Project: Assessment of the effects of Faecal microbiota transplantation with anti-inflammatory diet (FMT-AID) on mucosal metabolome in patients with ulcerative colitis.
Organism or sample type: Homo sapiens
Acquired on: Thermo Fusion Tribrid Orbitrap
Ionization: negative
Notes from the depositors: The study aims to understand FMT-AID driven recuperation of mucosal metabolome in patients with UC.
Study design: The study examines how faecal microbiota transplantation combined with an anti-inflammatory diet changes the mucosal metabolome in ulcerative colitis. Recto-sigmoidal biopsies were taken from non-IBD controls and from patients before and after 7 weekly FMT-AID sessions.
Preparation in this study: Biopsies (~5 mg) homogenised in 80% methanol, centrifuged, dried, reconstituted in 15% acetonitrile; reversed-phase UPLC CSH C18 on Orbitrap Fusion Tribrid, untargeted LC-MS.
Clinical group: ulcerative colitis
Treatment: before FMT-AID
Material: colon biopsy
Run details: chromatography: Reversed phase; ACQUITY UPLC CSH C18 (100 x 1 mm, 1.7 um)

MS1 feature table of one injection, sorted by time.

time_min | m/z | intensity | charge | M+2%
9.05 | 102.938 | 7.3e3 | - | -
9.05 | 233.067 | 6.8e3 | - | -
9.08 | 190.928 | 9.2e4 | - | -
9.08 | 198.932 | 3.1e4 | - | -
9.08 | 231.052 | 2.8e4 | - | -
9.08 | 469.246 | 2.6e4 | - | -
9.08 | 148.919 | 2.5e4 | - | -
9.08 | 179.071 | 2.1e4 | - | -
9.08 | 413.255 | 1.6e4 | - | -
9.08 | 283.155 | 1.5e4 | - | -
9.08 | 148.939 | 1.2e4 | - | -
9.08 | 104.929 | 7.5e3 | - | -
9.11 | 378.919 | 9.5e4 | - | -
9.11 | 446.906 | 4.8e4 | - | -
9.11 | 384.936 | 4.8e4 | - | -
9.11 | 452.923 | 2.5e4 | - | -
9.11 | 226.966 | 2.3e4 | - | -
9.11 | 417.213 | 2.3e4 | - | -
9.11 | 326.904 | 2.0e4 | - | -
9.11 | 223.134 | 1.9e4 | - | -
9.11 | 300.902 | 1.6e4 | - | -
9.11 | 143.071 | 1.5e4 | - | -
9.11 | 243.947 | 1.5e4 | - | -
9.11 | 232.932 | 1.2e4 | - | -
9.11 | 197.020 | 1.1e4 | - | -
9.11 | 159.979 | 9.4e3 | - | -
9.11 | 266.919 | 8.6e3 | - | -
9.11 | 234.912 | 7.4e3 | - | -
9.11 | 233.082 | 7.2e3 | - | -
9.11 | 456.862 | 6.9e3 | - | -
9.14 | 169.087 | 9.0e4 | - | -
9.14 | 325.166 | 6.4e4 | 1 | -
9.14 | 102.957 | 6.2e4 | - | -
9.14 | 475.198 | 3.4e4 | - | -
9.14 | 173.926 | 2.9e4 | - | -
9.14 | 246.075 | 2.8e4 | - | -
9.14 | 238.932 | 2.4e4 | - | -
9.14 | 552.367 | 2.1e4 | - | -
9.14 | 306.919 | 1.9e4 | - | -
9.14 | 299.919 | 1.8e4 | - | -
9.14 | 313.202 | 1.6e4 | - | -
9.14 | 401.088 | 1.3e4 | - | -
9.14 | 520.911 | 1.1e4 | - | -
9.14 | 171.947 | 8.8e3 | - | -
9.14 | 292.987 | 7.6e3 | - | -
9.17 | 316.948 | 9.4e4 | - | -
9.17 | 431.171 | 8.4e4 | - | -
9.17 | 173.118 | 4.2e4 | - | -
9.17 | 260.916 | 4.0e4 | - | -
9.17 | 328.904 | 4.0e4 | - | -
9.17 | 289.070 | 2.2e4 | - | -
9.17 | 255.073 | 2.0e4 | - | -
9.17 | 182.075 | 1.9e4 | - | -
9.17 | 267.088 | 1.8e4 | - | -
9.17 | 394.891 | 1.5e4 | - | -
9.17 | 330.899 | 1.4e4 | - | -
9.17 | 203.129 | 1.3e4 | - | -
9.17 | 103.003 | 9.4e3 | - | -
9.17 | 362.875 | 8.0e3 | - | -
9.20 | 429.213 | 9.5e4 | - | -
9.20 | 237.113 | 6.7e4 | - | -
9.20 | 241.145 | 4.9e4 | - | -
9.20 | 194.924 | 4.4e4 | - | -
9.20 | 225.150 | 3.8e4 | - | -
9.20 | 625.262 | 3.2e4 | - | -
9.20 | 383.208 | 2.7e4 | - | -
9.20 | 211.134 | 2.2e4 | - | -
9.20 | 199.134 | 2.2e4 | - | -
9.20 | 291.160 | 2.0e4 | - | -
9.20 | 185.118 | 1.8e4 | - | -
9.20 | 463.161 | 1.4e4 | - | -
9.20 | 297.171 | 8.2e3 | - | -
9.20 | 155.002 | 7.4e3 | - | -
9.23 | 357.093 | 7.3e4 | - | -
9.23 | 415.270 | 4.3e4 | - | -
9.23 | 371.244 | 2.2e4 | - | -
9.23 | 606.275 | 9.6e3 | - | -
9.23 | 208.922 | 8.8e3 | - | -
9.23 | 207.968 | 7.7e3 | - | -
9.25 | 289.106 | 7.4e4 | - | -
9.25 | 278.153 | 5.5e4 | - | -
9.25 | 335.102 | 4.6e4 | - | -
9.25 | 227.129 | 4.3e4 | - | -
9.25 | 91.013 | 4.0e4 | - | -
9.25 | 91.002 | 2.8e4 | - | -
9.25 | 399.203 | 2.4e4 | - | -
9.25 | 287.612 | 1.1e4 | - | -
9.28 | 407.240 | 9.4e4 | - | -
9.28 | 437.216 | 8.2e4 | 1 | -
9.28 | 431.229 | 5.0e4 | - | -
9.28 | 417.190 | 3.9e4 | - | -
9.28 | 411.239 | 3.7e4 | - | -
9.28 | 297.135 | 3.0e4 | - | -
9.28 | 415.234 | 2.6e4 | - | -
9.28 | 405.205 | 2.2e4 | - | -
9.28 | 221.118 | 2.0e4 | - | -
9.28 | 309.175 | 1.7e4 | - | -
9.28 | 380.121 | 1.4e4 | - | -
9.28 | 325.202 | 1.2e4 | - | -
9.28 | 271.155 | 1.2e4 | - | -
9.28 | 238.078 | 1.1e4 | - | -
9.31 | 272.187 | 7.0e4 | - | -
9.31 | 294.184 | 5.2e4 | - | -
9.31 | 239.093 | 3.2e4 | - | -
9.31 | 473.182 | 3.1e4 | - | -
9.31 | 209.155 | 2.5e4 | - | -
9.31 | 451.232 | 1.5e4 | - | -
9.31 | 409.223 | 1.3e4 | - | -
9.31 | 213.964 | 1.1e4 | - | -
9.31 | 195.066 | 1.1e4 | - | -
9.31 | 257.919 | 1.1e4 | - | -
9.31 | 299.053 | 1.0e4 | - | -
9.34 | 177.092 | 4.5e4 | - | -
9.34 | 393.228 | 3.8e4 | - | -
9.34 | 293.180 | 3.5e4 | - | -
9.34 | 235.098 | 2.5e4 | - | -
9.34 | 367.159 | 1.9e4 | - | -
9.34 | 510.292 | 8.6e3 | - | -
9.34 | 423.252 | 8.4e3 | - | -
9.37 | 646.189 | 9.1e4 | - | -
9.37 | 173.118 | 8.3e4 | - | -
9.37 | 481.176 | 7.7e4 | - | -
9.37 | 431.171 | 6.3e4 | - | -
9.37 | 409.176 | 6.1e4 | - | -
9.37 | 233.118 | 5.9e4 | - | -
9.37 | 269.140 | 5.3e4 | - | -
9.37 | 189.128 | 3.5e4 | - | -
9.37 | 209.082 | 2.9e4 | - | -
9.37 | 473.239 | 2.1e4 | - | -
9.37 | 327.218 | 1.9e4 | - | -
9.37 | 397.220 | 1.5e4 | - | -
9.37 | 238.072 | 1.3e4 | - | -
9.40 | 247.170 | 2.9e4 | - | -
9.40 | 416.229 | 2.2e4 | - | -
9.40 | 509.299 | 2.1e4 | - | -
9.40 | 420.189 | 1.9e4 | - | -
9.40 | 299.259 | 8.7e3 | - | -
9.43 | 421.221 | 6.9e4 | - | -
9.43 | 389.210 | 3.0e4 | - | -
9.43 | 195.103 | 2.6e4 | - | -
9.43 | 267.160 | 2.3e4 | - | -
9.43 | 239.060 | 1.3e4 | - | -
9.43 | 100.945 | 7.9e3 | - | -
9.46 | 227.048 | 1.0e5 | - | -
9.46 | 403.190 | 1.0e5 | - | -
9.46 | 420.267 | 7.6e4 | 1 | -
9.46 | 430.208 | 6.7e4 | - | -
9.46 | 420.157 | 6.7e4 | - | -
9.46 | 499.164 | 3.4e4 | - | -
9.46 | 229.045 | 3.0e4 | - | -
9.46 | 223.134 | 2.8e4 | - | -
9.46 | 375.218 | 1.6e4 | - | -
9.49 | 785.475 | 1.1e5 | 1 | 31
9.49 | 187.134 | 8.5e4 | - | -
9.49 | 464.277 | 8.0e4 | 1 | -
9.49 | 256.192 | 7.2e4 | - | -
9.49 | 191.108 | 6.8e4 | - | -
9.49 | 394.297 | 5.9e4 | - | -
9.49 | 173.538 | 5.1e4 | - | -
9.49 | 105.062 | 2.6e4 | - | -
9.49 | 451.245 | 2.1e4 | - | -
9.49 | 311.186 | 2.0e4 | - | -
9.49 | 462.261 | 1.3e4 | - | -
9.49 | 130.941 | 1.1e4 | - | -
9.49 | 478.256 | 1.1e4 | - | -
9.49 | 450.262 | 9.0e3 | - | -
9.52 | 700.437 | 6.8e4 | 1 | -
9.52 | 686.421 | 6.1e4 | 1 | -
9.52 | 504.202 | 3.6e4 | - | -
9.52 | 640.401 | 3.2e4 | - | -
9.52 | 714.453 | 3.0e4 | 1 | -
9.52 | 672.406 | 2.8e4 | - | -
9.52 | 486.228 | 1.6e4 | - | -
9.52 | 530.287 | 1.3e4 | - | -
9.52 | 260.902 | 8.4e3 | - | -
9.55 | 315.181 | 4.6e4 | - | -
9.55 | 331.192 | 3.4e4 | - | -
9.55 | 211.134 | 2.9e4 | - | -
9.55 | 594.378 | 1.0e4 | - | -
9.58 | 221.155 | 8.9e4 | - | -
9.58 | 377.158 | 8.8e4 | - | -
9.58 | 227.129 | 7.9e4 | - | -
9.58 | 329.153 | 6.5e4 | - | -
9.58 | 355.176 | 6.1e4 | - | -
9.58 | 195.139 | 3.5e4 | - | -
9.58 | 255.080 | 3.5e4 | - | -
9.58 | 209.155 | 2.9e4 | - | -
9.58 | 220.147 | 2.6e4 | - | -
9.58 | 299.186 | 1.3e4 | - | -
9.61 | 377.233 | 1.1e5 | 1 | -
9.61 | 397.260 | 9.5e4 | 1 | -
9.61 | 210.077 | 6.0e4 | - | -
9.61 | 91.005 | 4.5e4 | - | -
9.61 | 337.166 | 3.1e4 | - | -
9.61 | 447.166 | 2.2e4 | - | -
9.61 | 279.160 | 1.7e4 | - | -
9.61 | 654.309 | 1.6e4 | - | -
9.61 | 130.929 | 1.4e4 | - | -
9.61 | 112.988 | 1.1e4 | - | -
9.61 | 355.168 | 1.1e4 | - | -
